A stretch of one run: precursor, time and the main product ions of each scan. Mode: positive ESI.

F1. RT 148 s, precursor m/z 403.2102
125.1061 2%
321.2023 3%
321.2288 5%
327.0821 17%
327.2286 37%
339.2207 100%
339.2577 5%
357.2287 12%
364.3154 4%
381.2617 14%
381.3245 4%

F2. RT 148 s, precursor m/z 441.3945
321.2089 17%
327.2264 18%
339.2184 100%
343.2088 3%
357.2296 9%
357.2460 2%
381.2304 11%
381.2647 20%
399.2714 2%
403.2112 6%
403.3128 5%
403.3549 4%
405.3663 4%

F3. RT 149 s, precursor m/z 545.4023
235.1472 7%
310.3088 4%
327.2289 5%
331.1453 4%
339.2202 20%
341.3044 29%
357.2299 3%
381.2296 3%
381.2661 25%
399.2732 2%
403.2105 3%
405.3671 3%
415.3527 2%
422.2924 2%
427.2806 5%
433.3610 3%
441.2867 3%
441.3182 3%
459.3537 8%
464.3127 7%
465.2207 4%
471.3035 32%
471.3365 2%
482.3217 36%
482.4077 2%
530.3749 83%
543.6501 2%
545.4008 100%

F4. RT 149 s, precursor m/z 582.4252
184.0726 11%
300.2884 5%
331.1462 2%
339.2211 4%
341.3038 8%
381.2656 7%
471.3034 9%
482.3235 10%
506.3552 4%
524.3691 100%
530.3771 25%
545.4020 60%
582.4223 12%

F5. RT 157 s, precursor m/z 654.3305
337.0222 6%
393.0845 8%
469.1149 5%
525.1765 26%
581.2373 77%
635.2646 3%
637.2990 100%
638.3585 6%
638.5820 3%
638.7388 3%
638.7784 2%
638.9489 9%
639.1450 5%
639.3345 3%
639.5461 2%
654.3258 28%

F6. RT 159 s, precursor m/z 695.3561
59.0628 12%
337.0222 3%
393.0856 3%
469.1138 2%
525.1780 11%
581.2404 28%
637.3026 33%
693.1312 1%
695.3557 100%

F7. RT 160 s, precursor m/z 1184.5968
397.1982 5%
411.1760 2%
531.2719 100%
548.2972 11%
637.3001 6%
654.3268 2%
695.3540 21%
726.4125 9%
1184.5916 43%

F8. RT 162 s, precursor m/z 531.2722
117.0697 2%
119.0855 83%
133.0646 16%
135.0801 3%
195.1214 12%
235.1474 3%
243.1017 2%
263.1275 11%
307.1175 5%
391.3409 16%
397.1994 10%
408.3674 10%
411.1791 6%
413.3218 30%
531.2726 100%

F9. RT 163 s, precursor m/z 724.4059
88.1130 18%
413.3225 1%
531.2720 7%
635.2862 1%
637.3006 1%
675.2564 28%
722.0985 1%
724.4066 100%

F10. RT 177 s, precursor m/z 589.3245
59.0623 38%
263.1255 5%
307.1158 4%
397.1991 3%
411.1737 2%
413.2688 2%
419.1811 3%
531.2687 42%
553.2529 100%
589.3239 28%

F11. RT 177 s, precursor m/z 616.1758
263.1266 5%
282.2517 2%
307.1173 2%
397.1993 5%
411.1804 4%
413.2655 2%
419.1790 5%
531.2695 53%
553.2534 100%
589.3230 43%
616.1767 28%

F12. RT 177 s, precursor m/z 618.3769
88.1126 35%
119.0833 2%
263.1291 4%
282.2518 2%
307.1163 2%
319.2702 2%
397.1985 7%
411.1790 4%
413.2636 5%
419.1799 4%
531.2734 58%
553.2552 100%
557.1608 9%
589.3240 46%
589.4349 3%
599.5157 4%
616.1738 60%
616.3782 6%
616.4573 2%
618.3755 34%

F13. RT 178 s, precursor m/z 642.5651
281.2462 3%
299.2562 2%
317.2674 4%
339.2480 8%
433.3661 5%
531.2690 2%
553.2551 4%
609.4039 4%
616.1805 3%
619.3781 3%
619.4867 100%
626.3561 17%
642.5640 13%

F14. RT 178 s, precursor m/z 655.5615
59.0618 8%
263.2383 3%
281.2482 5%
299.2541 8%
317.2701 5%
339.2482 9%
433.3602 3%
531.2625 2%
553.2516 5%
579.4919 2%
582.2445 10%
589.3237 3%
609.3997 3%
616.1729 3%
618.3771 3%
619.3781 3%
619.4877 100%
626.3566 20%
626.4072 2%
638.3056 22%
642.4655 5%
642.5618 27%
655.5554 18%

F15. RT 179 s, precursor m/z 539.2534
131.0847 2%
159.0798 10%
175.0138 2%
184.0728 52%
294.3167 2%
448.3212 2%
461.2963 2%
466.3282 9%
466.4016 3%
483.1876 4%
492.3463 4%
510.2519 2%
510.3499 12%
510.3918 100%
520.3715 8%
521.3776 3%
521.4156 7%
539.2537 16%

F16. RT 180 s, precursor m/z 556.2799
131.0491 3%
131.0850 3%
159.0795 28%
175.0151 6%
184.0728 25%
223.0647 2%
225.0601 2%
231.0756 5%
253.1237 4%
355.0710 3%
357.0706 7%
371.1013 3%
372.1006 3%
373.0970 10%
466.3320 6%
483.1921 12%
503.4174 2%
510.3535 6%
510.3896 72%
520.3751 5%
521.3683 4%
521.4144 4%
538.3856 100%
539.1463 4%
539.2543 84%
539.3882 39%
539.4658 3%

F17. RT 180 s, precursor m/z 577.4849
119.0853 42%
120.0889 14%
133.0646 8%
134.0665 3%
159.0801 5%
184.0725 2%
263.1270 8%
264.1306 6%
307.1137 2%
357.0667 2%
371.1017 3%
373.0990 4%
397.1974 3%
398.2031 9%
411.1793 2%
412.1801 4%
483.1908 3%
510.3904 21%
531.2695 8%
532.2756 100%
538.3829 22%
539.2527 36%
539.3866 10%
556.2663 5%
556.4429 3%
577.4816 4%

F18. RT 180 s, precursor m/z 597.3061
59.0621 3%
119.0851 3%
133.0650 2%
263.1255 8%
264.1318 5%
307.1182 3%
308.1190 3%
317.2671 2%
397.1987 6%
398.2020 9%
411.1813 3%
412.1795 4%
510.3890 11%
526.4725 2%
531.2683 7%
532.2742 100%
538.3836 15%
539.2515 22%
539.3864 7%
556.2677 3%
559.4688 3%
562.4869 4%
577.3319 40%
577.4769 6%
579.4939 2%
597.3048 10%

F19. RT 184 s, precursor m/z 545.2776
165.0271 4%
183.0397 15%
229.0031 31%
239.1429 8%
284.2938 100%
284.3301 4%
295.2202 5%
327.2175 2%
341.2377 5%
342.2467 4%
359.2502 3%
360.2531 6%
363.3572 2%
379.1025 10%
384.2835 5%
399.2514 4%
435.1687 75%
444.3467 5%
444.3746 16%
444.3964 2%
545.2849 27%

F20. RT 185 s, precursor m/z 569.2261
223.0629 6%
225.0413 4%
229.0000 4%
284.2934 9%
285.0080 4%
299.0614 6%
355.0679 14%
371.0990 23%
373.0797 2%
415.1238 3%
435.1687 12%
444.3751 3%
545.2786 5%
545.4154 6%
553.2511 2%
554.1782 5%
554.2571 100%
569.2273 17%

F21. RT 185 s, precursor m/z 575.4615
119.0845 2%
223.0601 3%
229.0090 4%
284.2960 5%
285.0135 3%
297.0840 2%
299.0580 6%
355.0686 11%
371.0993 23%
373.0750 4%
433.1523 5%
435.1686 12%
498.4378 2%
534.4600 7%
545.2710 6%
545.4197 3%
552.4791 4%
554.1690 4%
554.2574 100%
557.4680 2%
569.2264 37%
569.4088 8%
569.4478 2%
575.4653 21%

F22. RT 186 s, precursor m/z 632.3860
88.1128 2%
102.1267 2%
223.0636 3%
229.0007 2%
284.2991 5%
284.3348 2%
299.0575 3%
303.0177 2%
355.0696 8%
371.1012 19%
373.0754 3%
382.1742 3%
415.1334 3%
420.1819 3%
433.1516 4%
435.1698 14%
444.3773 2%
469.1893 2%
531.2717 3%
534.4619 5%
545.2717 7%
545.4055 5%
552.4816 3%
554.1749 7%
554.2573 100%
554.4449 2%
557.4541 9%
569.2266 35%
569.3383 4%
569.4030 8%
575.2947 3%
575.4626 36%

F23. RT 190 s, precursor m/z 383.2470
253.2502 19%
271.2611 6%
323.2253 4%
327.2877 100%
341.2343 26%
345.2975 52%
351.3061 33%
359.2444 15%
362.3236 6%
383.2521 13%

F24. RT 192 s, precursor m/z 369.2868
152.0578 3%
323.2136 2%
327.0736 3%
327.0895 4%
327.1954 3%
327.2146 4%
327.2877 48%
341.2370 26%
343.9947 3%
359.2462 18%
369.2868 100%

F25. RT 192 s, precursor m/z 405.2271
237.1596 2%
243.1171 2%
302.3002 9%
327.0737 10%
327.2878 48%
341.2328 18%
359.2402 10%
359.2545 4%
369.2857 100%
383.2669 4%
405.2267 3%

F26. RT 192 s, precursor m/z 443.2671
302.3073 4%
323.2270 9%
327.0759 6%
327.2178 9%
327.2869 47%
341.2327 66%
345.2306 5%
359.2456 29%
364.2466 4%
369.2867 100%
370.9015 2%
381.2691 2%
383.2469 14%
383.2860 15%
401.2442 11%
401.2939 15%
405.2321 6%
405.2654 3%
405.3067 3%
405.3295 2%
405.3842 5%
443.2659 12%

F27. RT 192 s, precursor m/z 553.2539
184.0718 2%
302.3114 2%
309.1630 2%
323.1856 1%
323.2260 4%
327.1737 1%
327.2160 10%
327.2892 27%
341.2352 60%
345.2286 11%
355.2455 3%
359.2469 40%
364.2455 3%
369.2862 61%
383.2452 9%
383.2828 17%
401.2561 6%
401.2951 15%
405.2324 2%
405.3673 3%
419.1780 2%
419.1937 2%
443.2660 13%
443.2881 1%
443.3081 2%
443.3308 9%
443.3493 2%
465.2878 2%
553.2543 100%

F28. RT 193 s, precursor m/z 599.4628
219.1735 34%
220.1770 31%
221.1805 12%
321.2526 2%
327.2182 3%
327.2891 11%
341.2350 18%
359.2454 10%
369.2868 28%
383.2458 4%
383.2826 14%
401.2548 2%
401.2896 8%
405.2279 2%
405.3732 3%
419.1823 4%
441.3202 2%
443.2638 7%
443.2989 4%
443.3372 11%
444.3449 2%
449.3563 2%
525.3100 2%
528.5027 2%
532.2786 2%
541.4600 2%
546.4991 3%
553.2521 70%
553.4073 4%
553.4344 4%
559.4707 7%
577.4113 2%
577.4824 11%
577.5072 3%
582.3710 3%
599.4631 100%

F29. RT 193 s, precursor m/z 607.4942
219.1724 27%
220.1773 31%
221.1810 11%
323.2311 2%
327.2899 7%
341.2380 14%
359.2471 9%
369.2875 15%
383.2828 4%
401.3014 5%
405.3751 2%
419.1799 4%
441.3205 2%
443.2664 4%
443.3399 8%
546.4943 4%
553.2548 48%
553.4233 4%
559.4705 6%
577.4798 8%
581.4515 2%
582.3788 5%
599.4096 20%
599.4623 100%
607.4965 4%

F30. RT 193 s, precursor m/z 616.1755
219.1745 13%
220.1752 15%
221.1762 5%
245.2240 8%
263.2369 15%
279.2286 4%
281.2468 19%
299.2574 37%
317.2678 30%
327.2889 4%
341.2348 13%
359.2451 7%
369.2867 9%
383.2840 6%
387.2797 5%
401.2979 8%
419.1872 4%
419.3540 4%
443.3354 9%
553.2501 41%
553.4092 5%
554.2497 4%
557.1601 4%
561.4830 17%
579.4897 22%
597.5016 14%
599.4081 19%
599.4589 90%
599.5096 8%
607.3317 5%
607.4859 8%
614.1951 6%
614.4357 4%
614.4852 7%
614.5110 5%
616.1700 100%

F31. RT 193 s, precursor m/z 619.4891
219.1723 2%
220.1766 2%
221.1796 1%
245.2240 1%
263.2365 3%
281.2455 4%
299.2592 8%
317.2686 5%
327.2856 1%
339.2485 10%
341.2339 2%
369.2882 3%
383.2838 1%
401.2961 1%
401.3268 1%
429.3283 1%
443.2706 1%
443.3372 2%
553.2558 13%
557.1596 6%
559.4695 2%
561.4874 4%
577.4689 1%
579.4959 7%
597.5018 5%
599.4126 6%
599.4638 26%
607.4897 2%
614.4307 2%
614.4810 2%
614.5219 1%
615.3475 1%
616.1729 36%
616.3463 5%
616.4594 3%
619.4882 100%

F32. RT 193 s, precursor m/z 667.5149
299.2578 4%
317.2678 3%
327.2236 3%
339.2479 13%
341.2365 5%
359.2449 2%
553.2520 8%
557.1654 2%
579.4954 4%
599.4069 4%
599.4588 14%
607.4952 5%
616.1746 20%
616.3475 3%
619.3329 13%
619.4871 100%
667.5152 17%

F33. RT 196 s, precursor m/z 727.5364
327.2201 8%
341.2347 11%
345.2307 7%
359.2457 6%
368.2844 4%
383.2489 6%
443.2653 23%
602.3552 57%
602.4801 8%
607.4941 19%
618.1819 6%
618.3279 75%
618.4744 13%
667.5159 100%
685.5239 2%

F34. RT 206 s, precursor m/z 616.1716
125.0000 2%
149.0239 19%
167.0322 7%
184.0720 33%
191.0700 5%
209.0793 12%
279.1594 3%
284.2969 20%
301.1398 5%
317.2949 6%
334.3055 3%
367.2739 3%
391.2819 13%
413.2634 89%
449.3387 9%
534.3787 4%
534.3927 2%
550.6702 2%
552.3997 100%
557.1578 4%
616.1738 47%

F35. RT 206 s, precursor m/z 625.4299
59.0631 3%
149.0239 9%
184.0721 18%
191.0677 3%
209.0778 4%
279.1600 6%
284.2922 6%
284.3117 4%
299.2572 2%
301.1370 2%
317.2767 2%
391.2840 15%
413.2665 70%
449.3273 5%
449.3500 6%
534.3928 7%
552.4006 100%
557.1577 11%
557.1964 3%
565.2593 2%
616.1721 67%
616.2343 4%
616.3989 3%
616.4322 10%
616.4760 4%
616.5811 3%
625.4281 21%

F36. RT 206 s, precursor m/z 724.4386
88.1130 4%
353.1870 4%
413.2656 3%
525.2154 2%
552.4034 4%
581.2764 7%
616.1746 4%
637.3233 100%
654.3309 10%
654.3719 4%
682.3618 36%
724.4354 34%

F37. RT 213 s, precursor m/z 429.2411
149.0226 44%
154.0835 3%
165.0923 3%
167.0349 3%
171.0323 2%
173.0499 6%
176.0201 3%
177.0057 10%
177.0421 25%
178.0600 4%
191.0694 8%
193.0502 3%
195.0167 42%
195.0545 24%
195.0902 3%
200.0554 2%
205.0838 4%
209.0793 8%
217.0784 3%
219.0560 55%
219.0886 21%
235.0454 2%
237.0306 4%
237.0639 27%
237.0984 13%
237.1727 3%
260.0372 2%
260.0769 3%
261.1194 3%
277.1258 2%
279.0913 100%
279.1478 12%
279.1909 5%
279.2289 7%
279.2726 3%
429.2370 48%

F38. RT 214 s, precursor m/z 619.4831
88.1120 2%
124.9997 2%
133.0647 2%
184.0720 59%
219.0555 2%
243.0998 2%
263.1268 4%
279.0948 5%
307.1187 2%
339.2473 5%
397.1972 8%
411.1784 3%
429.2385 9%
429.3277 3%
531.2712 54%
541.4583 2%
559.4698 8%
576.3279 37%
576.4188 2%
576.4778 11%
601.4577 1%
619.4823 100%

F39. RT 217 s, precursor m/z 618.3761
88.1129 4%
228.2667 2%
301.1424 7%
397.1971 3%
413.2640 100%
531.2687 13%
589.3256 20%
618.3751 14%

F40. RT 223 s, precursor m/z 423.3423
149.0225 41%
167.0364 2%
171.0346 3%
173.0520 6%
177.0053 10%
177.0422 22%
178.0742 3%
191.0680 3%
195.0165 31%
195.0559 12%
200.0576 2%
205.0817 4%
209.0775 6%
219.0548 54%
219.0891 13%
237.0280 4%
237.0638 18%
237.1020 9%
238.0748 2%
260.1204 3%
262.1536 3%
277.0943 3%
279.0919 100%
279.1454 7%
423.3459 94%

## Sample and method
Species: Homo sapiens
Material: plasma
Project: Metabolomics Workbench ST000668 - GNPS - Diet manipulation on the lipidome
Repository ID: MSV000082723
